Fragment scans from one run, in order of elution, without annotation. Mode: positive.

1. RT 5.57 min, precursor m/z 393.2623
strong (>30%): 393.2628
medium (5-30%): 165.1260 253.1960 257.1264 261.2266 281.0647 308.9954 318.8362 346.1859 368.8734

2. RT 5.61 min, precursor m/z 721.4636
strong (>30%): 103.0745 117.0918 133.0963 161.1135 177.1166
medium (5-30%): 135.1016 175.1600 233.1486 260.1190 719.5099

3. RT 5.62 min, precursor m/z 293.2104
strong (>30%): 293.2091
medium (5-30%): 151.1135 173.1000 177.1317 233.1602 233.8983 251.1520 291.0538
weak (<5%): 171.1189 291.1889

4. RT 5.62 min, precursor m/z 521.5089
strong (>30%): 184.0717 498.4976 507.4955 508.0049
medium (5-30%): 133.0878 152.0648 205.1399 429.8422 511.0056 514.1528

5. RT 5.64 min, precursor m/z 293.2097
strong (>30%): 151.1160 293.2075
medium (5-30%): 95.0463 99.9870 175.1477 179.1419 212.9186 270.9297 275.8933 291.1876

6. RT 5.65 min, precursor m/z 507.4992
strong (>30%): 167.1025 177.1095 191.1307 498.4964
medium (5-30%): 272.9625 300.8946 346.6886 356.8257 359.1969 505.3216

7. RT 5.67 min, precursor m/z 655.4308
strong (>30%): 103.0819 117.0917 133.0852 147.1011 597.4229 653.6965
medium (5-30%): 145.1245 374.8000 431.2540 609.1735

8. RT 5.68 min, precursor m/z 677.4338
strong (>30%): 103.0764 118.0946 161.1171 279.1695 442.2658 539.6844 542.9121 660.4594 675.3847 675.9123

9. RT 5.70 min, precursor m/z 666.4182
strong (>30%): 666.4163
medium (5-30%): 131.1614 351.8797 391.4705 462.8194 523.3111 534.5837 575.6520 657.8521 663.4107

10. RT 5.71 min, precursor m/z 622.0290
strong (>30%): 622.0310
medium (5-30%): 103.0754 117.0902 205.1470 254.1458 534.6940 540.0073 585.3825 619.9142 620.4095

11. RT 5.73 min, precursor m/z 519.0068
strong (>30%): 498.4878 507.4972
medium (5-30%): 89.0605 103.0813 117.0935 147.1019 158.0948 184.0780 191.1295 517.3026

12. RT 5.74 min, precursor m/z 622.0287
strong (>30%): 103.0764 620.4113 622.0255
medium (5-30%): 266.9083 287.9416 326.2159 540.0181 565.5649 619.3449 619.3964

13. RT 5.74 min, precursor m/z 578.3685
strong (>30%): 578.3622
medium (5-30%): 103.0792 133.0833 147.1016 191.1283 403.2355 538.9581 573.3322 576.3359 576.3850

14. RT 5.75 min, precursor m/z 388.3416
strong (>30%): 269.2458 386.3190 388.3411
medium (5-30%): 229.0717 254.2469 299.1104 314.8626 352.8779 370.8787 375.8808

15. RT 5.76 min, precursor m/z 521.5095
strong (>30%): 133.0872 147.1039 498.4978 507.4983 519.3281
medium (5-30%): 103.0750 143.1049 195.1015 229.9281 460.5319

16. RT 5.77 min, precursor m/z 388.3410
strong (>30%): 233.0791 242.9047 269.2458 299.8936 305.2090 308.9794 316.8560 328.9354 333.2368 352.2256

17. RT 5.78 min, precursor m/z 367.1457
strong (>30%): 287.1932 305.1988 365.2423 367.1429
medium (5-30%): 234.8896 243.1586 261.1752 344.8786 349.1436 365.1416

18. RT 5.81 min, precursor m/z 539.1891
strong (>30%): 539.1927
medium (5-30%): 133.9625 262.1109 356.8583 359.2003 420.2229 447.2470 498.4961 513.3320 536.4689

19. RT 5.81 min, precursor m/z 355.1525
strong (>30%): 355.1523
medium (5-30%): 142.9350 217.0342 275.1979 279.1204 281.1368 313.0704 335.1923
weak (<5%): 288.9411 353.2080

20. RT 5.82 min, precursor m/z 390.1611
strong (>30%): 225.1535 269.2468 270.2533 367.1418 385.1559 388.3412
medium (5-30%): 246.9073 287.1989 370.8815 371.8862

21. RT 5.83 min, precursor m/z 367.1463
strong (>30%): 243.1568 259.1582 261.1711 279.1864 287.1908 305.2016 305.2557 349.1325 365.1336 367.1512

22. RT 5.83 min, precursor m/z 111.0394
strong (>30%): 79.0183 92.9380 97.0287 99.0107

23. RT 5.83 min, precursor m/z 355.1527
strong (>30%): 355.1526
medium (5-30%): 230.9321 251.9005 252.1337 253.1598 290.9080 315.8878 337.2263 353.2005 353.2308

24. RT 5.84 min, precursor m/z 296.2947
strong (>30%): 296.2940
medium (5-30%): 139.0689 176.9822 196.9039 203.1766 276.9409 277.2090 289.1246
weak (<5%): 259.1175

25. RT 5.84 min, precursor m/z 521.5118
strong (>30%): 101.0593 147.0999 177.1090 498.4943 507.4984 507.9974
medium (5-30%): 207.0001 368.9605 433.1240 498.9753

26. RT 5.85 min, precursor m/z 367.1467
strong (>30%): 166.0531 220.1178 259.1633 287.1885 346.1708 365.1392 367.1501
medium (5-30%): 221.0745 249.0973 333.8853

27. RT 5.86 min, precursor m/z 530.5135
strong (>30%): 87.0789 117.0916 143.0150 250.9079 414.4720 428.8443 493.2273 498.5036 507.5072 507.9993

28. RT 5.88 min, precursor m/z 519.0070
strong (>30%): 498.4926 507.4940 516.5029
medium (5-30%): 201.1730 411.7183 463.7816 499.0024 508.0050 517.3377 519.0051

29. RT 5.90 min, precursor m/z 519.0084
strong (>30%): 117.0880 161.1349 337.7046 459.2492 498.4929 507.4991
medium (5-30%): 133.0849 200.1044 223.1329 509.2526

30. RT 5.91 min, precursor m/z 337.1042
strong (>30%): 337.1042
medium (5-30%): 193.1218 292.0188 295.1902 315.0471 330.1659 335.1212 335.1817 335.2873
weak (<5%): 273.6945

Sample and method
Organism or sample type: Homo sapiens
Mass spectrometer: maXis
Preparation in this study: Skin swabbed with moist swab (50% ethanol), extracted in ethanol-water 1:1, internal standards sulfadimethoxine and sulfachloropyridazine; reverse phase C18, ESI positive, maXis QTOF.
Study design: Skin swabs from healthy women were analysed by LC-MS/MS to study chemical changes on facial skin relevant to a beauty product. Samples come from several skin sites (A and B series, sites 01-03) across panelists and plates, with blanks and a reference personal care product.
Sample: clinical group: healthy; method: C18 reverse phase, ESI positive, maXis; extract: ethanol-water 1:1; material: facial skin swab
Project: Shiseido skin samples
Accession: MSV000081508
